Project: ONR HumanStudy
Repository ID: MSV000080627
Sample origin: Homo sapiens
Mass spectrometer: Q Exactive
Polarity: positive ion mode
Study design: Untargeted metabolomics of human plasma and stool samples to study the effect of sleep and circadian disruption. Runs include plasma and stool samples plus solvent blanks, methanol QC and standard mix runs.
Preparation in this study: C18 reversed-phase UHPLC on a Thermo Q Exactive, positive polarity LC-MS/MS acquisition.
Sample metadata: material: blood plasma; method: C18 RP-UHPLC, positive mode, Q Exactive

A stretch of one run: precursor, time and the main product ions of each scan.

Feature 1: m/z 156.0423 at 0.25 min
(156.042 999) / (74.097 183) / (130.063 120) / (110.071 50) / (112.052 18) / (96.969 15) / (98.919 10) / (96.922 9) / (75.100 9) / (131.067 7)

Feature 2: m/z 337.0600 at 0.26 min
(96.922 999) / (337.061 965) / (80.948 607) / (82.945 458) / (204.024 261) / (140.068 248) / (135.003 195) / (132.003 159) / (90.977 158) / (279.055 142) / (162.050 139) / (203.077 133) / (150.977 100) / (98.919 90) / (280.090 89) / (160.034 86) / (221.018 82) / (164.930 81) / (164.029 75) / (175.045 69) / (104.107 65) / (138.053 64)

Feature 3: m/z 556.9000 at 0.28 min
(403.007 999) / (112.896 399) / (96.922 240) / (80.948 235) / (460.966 229) / (191.040 175) / (114.893 168) / (135.003 146) / (207.014 145) / (462.964 145) / (404.011 140) / (82.945 93) / (98.919 83) / (520.923 78) / (381.022 66) / (461.972 50) / (150.977 44) / (191.079 34) / (256.824 33) / (402.935 31) / (140.070 29) / (198.865 29)

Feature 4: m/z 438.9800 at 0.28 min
(403.007 999) / (80.948 143) / (381.024 137) / (404.011 110) / (112.896 55) / (207.014 50) / (199.991 46) / (135.003 40) / (62.982 36) / (82.945 33) / (96.922 31) / (191.040 27) / (114.893 21) / (323.020 20) / (255.032 19) / (382.025 18) / (196.868 18) / (206.894 17) / (405.013 16) / (154.969 15) / (150.977 15) / (171.996 14)

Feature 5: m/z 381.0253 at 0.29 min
(381.025 999) / (203.053 602) / (199.991 599) / (80.948 386) / (255.032 196) / (82.945 165) / (323.019 146) / (207.014 145) / (135.003 123) / (62.982 122) / (337.035 114) / (164.930 112) / (191.040 90) / (96.922 73) / (112.896 66) / (269.048 61) / (162.050 54) / (196.865 54) / (150.977 54) / (132.003 53) / (353.031 44) / (309.040 42)

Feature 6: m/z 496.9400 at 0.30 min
(403.007 999) / (460.966 249) / (381.023 184) / (80.948 182) / (135.003 120) / (404.011 97) / (82.945 91) / (207.015 68) / (112.896 66) / (150.979 65) / (96.922 60) / (462.963 60) / (199.991 48) / (191.043 47) / (353.028 46) / (203.056 33) / (198.862 31) / (114.895 28) / (382.028 25) / (164.932 23) / (331.051 22) / (234.985 21)

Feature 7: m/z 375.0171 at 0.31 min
(375.016 999) / (80.948 181) / (135.003 175) / (285.021 76) / (303.032 59) / (82.945 20) / (191.041 20) / (154.969 19) / (196.868 18) / (357.013 15) / (329.014 15) / (210.992 15) / (112.897 14) / (317.015 13) / (104.108 13) / (205.975 13) / (203.055 11) / (280.967 11) / (212.976 11) / (215.968 10) / (220.001 10) / (164.931 10)

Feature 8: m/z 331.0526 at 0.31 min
(331.053 999) / (287.054 191) / (243.065 140) / (225.054 127) / (211.069 75) / (305.064 70) / (269.044 65) / (56.965 55) / (199.075 52) / (164.930 45) / (96.922 43) / (135.003 35) / (80.948 34) / (287.120 32) / (82.945 30) / (150.977 28) / (261.075 25) / (288.057 25) / (149.068 23) / (181.065 23) / (125.107 22) / (98.920 22)

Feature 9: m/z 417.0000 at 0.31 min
(381.025 999) / (199.991 258) / (382.029 114) / (255.032 91) / (359.044 87) / (323.019 63) / (337.035 57) / (269.048 41) / (62.982 32) / (353.030 21) / (135.003 17) / (132.003 17) / (236.998 15) / (309.040 14) / (204.024 14) / (226.006 13) / (335.018 13) / (112.896 13) / (383.029 12) / (295.024 11) / (200.994 11) / (226.044 10)

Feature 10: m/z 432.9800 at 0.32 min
(396.999 999) / (337.061 253) / (398.002 112) / (135.003 84) / (399.000 63) / (359.043 60) / (80.948 32) / (204.024 31) / (375.018 23) / (315.080 23) / (215.964 23) / (112.897 18) / (269.052 18) / (96.923 18) / (279.060 17) / (226.048 17) / (140.070 14) / (82.946 14) / (203.079 11) / (194.025 11) / (132.004 10)

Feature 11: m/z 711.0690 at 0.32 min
(315.079 999) / (375.017 762) / (353.035 626) / (337.061 479) / (112.896 153) / (359.043 131) / (316.082 95) / (376.017 92) / (711.077 88) / (418.983 86) / (354.038 82) / (114.893 79) / (204.028 76) / (331.055 76) / (279.060 69) / (203.080 61) / (397.001 60) / (377.023 52) / (338.069 51) / (403.015 43) / (315.044 36) / (96.922 36)

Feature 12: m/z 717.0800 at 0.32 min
(315.079 999) / (381.025 818) / (359.043 520) / (199.991 304) / (403.008 302) / (112.896 149) / (269.048 148) / (337.068 139) / (717.075 138) / (382.034 110) / (203.080 103) / (331.060 103) / (316.088 95) / (204.027 90) / (353.039 77) / (255.036 71) / (301.040 67) / (337.034 49) / (132.004 45) / (96.922 34) / (138.054 33) / (114.894 32)

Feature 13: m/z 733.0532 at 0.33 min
(315.079 999) / (396.998 385) / (375.015 211) / (353.036 202) / (112.897 128) / (359.050 101) / (316.087 88) / (337.066 84) / (114.894 72) / (331.053 61) / (403.012 44) / (733.059 41) / (219.052 41) / (199.993 40) / (381.032 40) / (269.052 32) / (418.991 31) / (182.045 31) / (287.062 26) / (104.108 25) / (531.271 24) / (376.027 22)

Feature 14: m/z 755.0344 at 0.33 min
(315.079 999) / (112.897 136) / (397.003 119) / (353.042 116) / (316.086 104) / (337.067 91) / (381.029 57) / (331.052 47) / (403.014 39) / (418.988 37) / (114.894 35) / (199.994 34) / (359.048 32) / (297.979 29) / (96.923 28) / (479.880 26) / (395.354 26) / (176.067 26) / (191.041 24) / (152.991 23)

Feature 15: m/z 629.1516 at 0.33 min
(337.061 999) / (315.079 155) / (338.064 125) / (204.024 66) / (279.055 36) / (203.077 31) / (247.066 22) / (316.082 20) / (132.003 17) / (217.056 16) / (221.087 16) / (339.068 15) / (233.051 13) / (175.045 13) / (138.053 13)

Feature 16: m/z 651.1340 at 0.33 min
(315.079 999) / (359.043 462) / (316.082 131) / (269.048 66) / (360.046 62) / (287.058 27) / (182.042 25) / (199.991 24) / (257.074 18) / (317.084 17) / (204.024 17) / (301.037 14) / (337.061 12)

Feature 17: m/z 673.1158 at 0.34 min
(337.061 999) / (315.079 654) / (381.025 469) / (338.064 134) / (316.082 103) / (204.024 89) / (199.991 82) / (673.116 57) / (382.029 48) / (279.060 41) / (359.043 38) / (247.066 36) / (203.077 35) / (315.044 28) / (132.004 27) / (221.090 22) / (182.045 22) / (255.037 20) / (233.054 20) / (315.027 20) / (138.054 19) / (316.140 17)

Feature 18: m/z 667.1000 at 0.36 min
(375.014 999) / (315.079 588) / (331.053 179) / (376.018 137) / (316.083 59) / (377.016 51) / (353.041 33) / (176.068 24) / (332.059 13) / (324.004 11) / (403.013 11)

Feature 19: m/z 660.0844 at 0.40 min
(315.079 999) / (316.082 130) / (369.003 109) / (196.097 58) / (316.142 45) / (276.148 44) / (315.044 42) / (112.897 20) / (182.044 18) / (257.077 13) / (132.103 13) / (143.033 13) / (324.003 13) / (317.089 13) / (137.972 11)

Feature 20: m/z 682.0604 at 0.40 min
(315.079 999) / (390.985 144) / (316.087 117) / (389.980 106) / (345.987 44) / (112.897 36) / (316.140 30) / (651.579 22) / (301.334 18) / (67.028 17) / (122.908 17)

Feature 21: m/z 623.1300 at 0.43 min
(331.044 999) / (287.054 466) / (305.070 163) / (225.058 124) / (332.052 119) / (243.068 87) / (331.007 68) / (269.049 54) / (257.076 39) / (210.051 37) / (315.086 34) / (194.146 32) / (199.078 27) / (220.821 26) / (245.841 24) / (76.006 24) / (243.839 22) / (55.027 21) / (57.033 19)

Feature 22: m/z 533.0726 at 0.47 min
(324.001 999) / (264.988 475) / (367.990 315) / (369.113 289) / (222.044 223) / (325.003 162) / (239.012 155) / (280.016 111) / (240.058 109) / (369.003 85) / (251.983 48) / (210.053 45) / (180.906 43) / (178.056 36) / (196.976 35) / (359.049 35) / (281.994 32) / (265.994 30) / (226.002 29) / (236.972 28) / (349.972 25) / (80.018 25)

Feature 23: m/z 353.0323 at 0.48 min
(353.032 999) / (309.037 139) / (188.071 111) / (267.049 97) / (311.039 93) / (265.051 90) / (215.090 90) / (96.958 78) / (251.011 77) / (221.055 63) / (120.082 37) / (134.999 37) / (186.007 33) / (242.102 32) / (293.029 29) / (197.078 28) / (182.083 27) / (165.981 24) / (136.050 23) / (310.043 22) / (220.000 22) / (123.983 21)

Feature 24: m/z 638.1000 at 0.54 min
(160.061 999) / (293.098 585) / (132.065 236) / (161.064 47) / (114.056 34) / (462.082 33) / (238.000 30)

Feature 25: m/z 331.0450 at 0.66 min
(287.054 999) / (331.049 796) / (243.069 653) / (225.055 593) / (305.064 332) / (56.966 294) / (269.049 292) / (199.079 234) / (261.058 221) / (102.092 101) / (130.066 94) / (243.043 93) / (288.061 90) / (164.024 67) / (201.058 58) / (209.924 54) / (231.068 52) / (293.706 50) / (259.148 49)

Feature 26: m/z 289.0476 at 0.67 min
(261.054 999) / (279.064 321) / (217.064 192) / (192.033 116) / (262.057 115) / (235.075 75) / (215.050 64) / (84.960 59) / (56.966 54) / (261.029 52) / (280.072 48) / (243.047 46) / (174.025 46) / (233.062 22) / (289.051 20) / (206.051 19) / (249.062 17) / (267.886 17) / (132.082 12) / (56.963 12) / (85.029 11) / (115.981 11)

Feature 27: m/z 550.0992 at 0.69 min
(188.071 999) / (205.097 312) / (146.060 151) / (189.074 133) / (302.019 85) / (346.009 64) / (112.100 57) / (347.015 54) / (206.104 49) / (159.094 37) / (144.082 26) / (249.064 18) / (132.083 16) / (230.002 12)

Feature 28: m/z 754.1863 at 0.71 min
(188.071 999) / (205.097 655) / (346.009 229) / (302.024 124) / (189.076 107) / (146.061 85) / (206.103 58) / (347.020 53) / (112.100 42) / (249.063 32) / (144.083 31) / (227.080 30) / (161.001 26) / (248.216 26) / (106.911 24) / (64.036 24)

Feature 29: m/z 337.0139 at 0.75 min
(215.087 999) / (267.045 835) / (197.079 532) / (311.040 417) / (142.000 367) / (204.027 173) / (261.056 166) / (285.059 158) / (153.999 154) / (203.079 153) / (156.016 143) / (132.005 136) / (195.026 134) / (268.051 117) / (293.031 116) / (116.967 97) / (279.058 97) / (233.055 87)

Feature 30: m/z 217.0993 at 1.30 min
(194.944 999) / (144.081 717) / (200.128 269) / (172.953 165) / (195.943 131) / (193.950 101) / (145.084 87) / (212.955 81) / (176.936 77) / (190.965 74) / (154.943 55) / (200.000 41) / (176.973 39) / (198.114 36) / (86.061 22) / (74.024 20) / (155.071 18) / (128.952 17) / (195.971 16) / (146.962 13) / (139.880 12) / (215.095 12)

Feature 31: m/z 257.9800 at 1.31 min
(234.951 999) / (194.019 233) / (217.963 206) / (210.047 188) / (236.952 173) / (194.947 163) / (62.983 158) / (254.037 149) / (104.108 138) / (236.024 58) / (125.937 55) / (56.966 46) / (84.960 43) / (173.987 40) / (57.071 37) / (235.953 36) / (88.008 32) / (209.074 32) / (108.022 31)

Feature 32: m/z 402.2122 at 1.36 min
(202.107 999) / (402.212 556) / (123.118 380) / (145.051 210) / (203.113 88) / (228.124 80) / (270.203 63) / (224.031 60) / (125.843 55) / (173.933 51) / (110.961 51)

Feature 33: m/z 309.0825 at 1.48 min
(309.082 999) / (286.925 373) / (132.082 353) / (265.097 319) / (263.088 317) / (132.012 168) / (130.051 156) / (191.042 155) / (173.032 150) / (224.025 116) / (163.137 85) / (210.145 75) / (77.931 74)

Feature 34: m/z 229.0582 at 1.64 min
(211.126 999) / (229.062 962) / (181.097 584) / (181.953 145) / (163.942 134) / (128.952 115) / (146.963 95) / (212.128 93) / (105.935 78) / (84.960 72) / (210.942 70) / (96.983 60) / (69.045 55)

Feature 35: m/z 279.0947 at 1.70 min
(243.076 999) / (215.081 540) / (279.093 346) / (261.086 341) / (204.044 218) / (244.079 166) / (149.023 161) / (156.012 103) / (124.087 99) / (213.922 90) / (216.085 86) / (108.045 67) / (214.926 60) / (243.053 56) / (262.094 53) / (234.955 48) / (162.056 43) / (255.913 22) / (134.061 21) / (90.977 18) / (239.921 18) / (187.088 17)

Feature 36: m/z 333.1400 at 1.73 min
(188.070 999) / (315.138 363) / (146.061 134) / (287.140 114) / (255.125 99) / (157.077 96) / (205.100 85) / (271.108 84) / (135.005 72) / (159.094 64) / (267.003 61) / (84.045 58) / (305.915 58) / (93.965 57) / (54.069 49)

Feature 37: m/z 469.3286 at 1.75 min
(168.138 999) / (102.092 430) / (169.142 131) / (469.331 85) / (100.076 57) / (87.971 44) / (94.865 40) / (56.968 36)

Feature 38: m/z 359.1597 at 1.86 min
(282.111 999) / (283.115 265) / (285.123 226) / (359.160 207) / (267.117 177) / (266.120 151) / (264.106 111) / (296.133 106) / (286.129 56) / (310.111 49) / (102.092 45) / (225.106 45) / (254.120 45) / (323.058 43) / (268.098 40) / (324.127 40) / (342.102 39) / (296.098 39) / (240.105 33) / (284.120 33) / (146.119 29) / (266.094 27)

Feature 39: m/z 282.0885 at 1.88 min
(206.039 999) / (124.087 652) / (158.007 448) / (282.089 396) / (108.044 298) / (207.043 223) / (125.091 192) / (92.049 137) / (205.047 121) / (109.048 91) / (159.010 90) / (204.044 79) / (213.113 68) / (157.015 55) / (122.071 46) / (214.117 42) / (93.053 36) / (68.050 34) / (156.011 28) / (110.060 26) / (126.094 25) / (215.120 22)

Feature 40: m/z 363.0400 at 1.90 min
(353.059 999) / (363.043 564) / (335.048 387) / (208.043 337) / (354.068 151) / (226.054 136) / (57.071 126) / (149.025 117) / (317.039 46) / (323.059 45) / (279.093 42) / (86.097 42) / (84.960 41) / (344.056 41) / (336.053 38) / (271.091 31) / (222.868 28)

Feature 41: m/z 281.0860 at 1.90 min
(206.039 999) / (124.087 884) / (281.086 870) / (205.047 691) / (204.044 652) / (158.007 424) / (108.044 398) / (125.091 309) / (156.011 277) / (157.015 269) / (92.049 215) / (109.048 176) / (214.117 86) / (213.113 85) / (207.042 82) / (93.053 76) / (122.071 64) / (68.050 36) / (159.011 33) / (110.060 32) / (94.065 25) / (188.029 22)

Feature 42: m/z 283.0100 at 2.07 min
(265.980 999) / (223.970 880) / (267.978 824) / (225.968 702) / (143.073 266) / (117.057 205) / (266.984 146) / (224.973 110) / (158.084 67) / (237.002 54) / (187.063 45) / (169.052 40) / (238.999 36) / (283.008 33) / (209.991 32) / (195.975 31) / (145.052 29) / (131.073 27) / (211.989 24) / (144.076 21) / (159.067 19) / (57.070 18)

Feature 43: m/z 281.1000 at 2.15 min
(60.081 999) / (222.031 895) / (180.021 694) / (224.028 216) / (182.018 160) / (223.035 123) / (181.024 73) / (61.084 28) / (178.041 27) / (176.026 19) / (152.026 15) / (265.980 14)

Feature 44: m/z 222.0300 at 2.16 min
(199.996 999) / (176.981 777) / (180.021 452) / (155.975 278) / (200.972 273) / (159.969 204) / (194.992 195) / (113.965 182) / (177.959 174) / (156.983 68) / (141.960 64) / (90.977 52) / (177.008 52) / (174.985 50) / (149.025 47) / (182.020 46) / (119.050 42) / (181.987 40) / (131.975 39) / (177.945 35) / (198.001 34) / (163.040 34)

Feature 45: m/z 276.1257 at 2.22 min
(213.923 999) / (276.126 256) / (231.933 200) / (236.938 162) / (183.912 133) / (201.923 114) / (254.910 86) / (212.113 82) / (55.935 80) / (203.941 68) / (169.935 63) / (230.124 59) / (234.955 56) / (132.013 56) / (272.925 56) / (219.936 46) / (97.011 38) / (185.929 25) / (258.118 24) / (154.124 23) / (252.950 22) / (117.998 21)

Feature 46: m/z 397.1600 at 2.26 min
(397.160 999) / (361.183 44) / (337.210 6) / (319.197 6) / (349.996 5) / (175.905 5)

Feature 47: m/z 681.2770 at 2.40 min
(152.071 999) / (285.123 862) / (429.165 767) / (267.113 334) / (224.107 301) / (430.167 183) / (286.132 172) / (301.158 165) / (411.163 161) / (266.121 154) / (284.133 121) / (268.118 100) / (299.142 95) / (153.075 63) / (376.122 60) / (102.056 47) / (383.168 43) / (283.146 43) / (366.138 41) / (365.154 41) / (225.106 40) / (347.142 39)

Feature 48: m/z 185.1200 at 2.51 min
(84.960 999) / (163.940 314) / (55.935 250) / (162.007 244) / (181.951 235) / (102.970 226) / (123.945 204) / (128.951 201) / (143.997 186) / (105.935 156) / (146.961 149) / (117.980 144) / (90.948 121) / (163.002 116) / (88.021 114) / (120.981 109) / (135.946 108) / (116.972 86) / (175.031 76) / (135.008 73) / (134.012 72) / (136.953 71)

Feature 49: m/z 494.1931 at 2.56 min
(494.192 999) / (299.102 769) / (347.160 398) / (273.124 357) / (315.132 342) / (462.174 281) / (203.073 260) / (313.122 202) / (331.132 112) / (316.144 89) / (300.109 89) / (270.115 79) / (146.061 79) / (348.165 59) / (253.098 59) / (203.055 56) / (322.207 56) / (472.747 55) / (161.116 51) / (208.858 47) / (154.862 45)

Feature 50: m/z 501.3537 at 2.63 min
(102.091 999) / (501.354 440) / (123.118 120) / (118.087 74) / (360.920 49) / (116.866 44) / (133.982 35)

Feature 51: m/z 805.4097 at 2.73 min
(184.073 999) / (159.094 531) / (86.097 163) / (216.104 118) / (130.066 106) / (316.130 93) / (549.625 86) / (600.643 84) / (359.103 79) / (77.905 79) / (656.909 78) / (170.062 73) / (737.852 72)

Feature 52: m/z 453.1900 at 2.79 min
(453.186 999) / (413.272 66) / (224.758 45) / (129.996 42) / (185.790 39) / (132.047 39) / (280.937 37) / (197.932 37) / (81.069 36) / (56.966 32) / (58.967 30)

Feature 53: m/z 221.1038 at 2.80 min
(199.997 999) / (176.981 825) / (90.977 302) / (174.985 297) / (198.004 155) / (72.081 94) / (163.077 56) / (205.134 54) / (158.972 45) / (175.029 38) / (194.994 35) / (81.034 34) / (165.091 34) / (131.051 33)

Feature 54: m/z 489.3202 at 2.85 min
(102.091 999) / (489.325 286) / (123.118 92) / (302.199 66) / (264.940 62) / (62.054 61) / (159.178 58) / (107.981 56) / (194.898 56) / (70.940 49)

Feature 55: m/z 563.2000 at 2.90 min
(563.199 999) / (527.233 68) / (89.060 56) / (157.013 44) / (87.066 38)

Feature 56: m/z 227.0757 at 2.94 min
(163.940 999) / (181.951 694) / (128.951 395) / (186.956 311) / (146.961 303) / (188.047 285) / (197.052 263) / (105.935 248) / (204.060 248) / (174.049 200) / (55.935 153) / (163.005 140) / (56.965 133) / (123.945 133) / (135.947 103) / (195.058 98) / (203.941 98) / (204.969 95) / (84.960 87) / (162.009 85) / (208.947 83) / (183.057 79)

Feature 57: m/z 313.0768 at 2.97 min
(156.077 999) / (313.077 971) / (108.044 484) / (158.007 471) / (156.011 380) / (157.081 364) / (157.015 340) / (92.049 235) / (246.106 190) / (109.048 184) / (245.103 166) / (93.052 81) / (220.018 80) / (155.069 72) / (219.025 66) / (218.023 52) / (158.081 50) / (68.050 44) / (110.060 42) / (154.061 40) / (247.108 38) / (173.059 36)

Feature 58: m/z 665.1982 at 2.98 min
(333.062 999) / (334.065 149) / (355.133 100) / (323.099 94) / (355.044 61) / (335.066 26) / (279.113 22) / (283.112 19) / (324.106 18) / (255.115 16) / (301.120 11) / (356.053 10) / (184.075 10)

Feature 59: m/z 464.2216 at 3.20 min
(297.122 999) / (464.218 932) / (288.159 536) / (253.195 373) / (203.070 314) / (298.131 214) / (271.210 166) / (447.241 134) / (289.165 84) / (197.135 43) / (422.455 42) / (375.992 41) / (272.709 40) / (364.698 39) / (269.131 39) / (171.118 34) / (126.024 32) / (109.066 31)

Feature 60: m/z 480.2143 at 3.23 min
(452.218 999) / (453.232 315) / (392.204 297) / (184.076 192) / (393.203 107) / (285.127 105) / (166.088 74) / (420.199 54) / (357.168 54) / (85.111 52) / (84.865 40)

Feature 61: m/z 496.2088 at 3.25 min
(303.133 999) / (285.122 742) / (243.112 593) / (255.112 319) / (301.117 257) / (166.086 250) / (304.136 206) / (286.125 179) / (244.118 134) / (226.089 125) / (225.082 120) / (194.084 119) / (152.073 85) / (228.090 69) / (104.108 40) / (496.213 34) / (184.074 32) / (256.119 32) / (302.126 32) / (136.077 32) / (124.076 29) / (315.139 27)

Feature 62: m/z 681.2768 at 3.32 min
(299.138 999) / (429.168 310) / (300.147 307) / (205.100 244) / (152.072 154) / (649.251 137) / (299.107 107) / (255.116 82) / (188.073 77) / (190.088 76) / (172.077 61) / (148.077 60) / (162.092 57) / (187.088 56) / (430.177 55) / (315.135 50) / (514.188 50) / (411.161 45) / (301.126 45) / (204.069 44) / (383.176 43) / (206.107 42)

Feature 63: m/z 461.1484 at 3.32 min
(415.143 999) / (341.106 374) / (416.146 263) / (131.002 86) / (342.115 52) / (149.013 47) / (112.992 46) / (415.089 43) / (397.136 27) / (225.045 26) / (417.151 18) / (285.081 15) / (323.101 14) / (324.235 13)
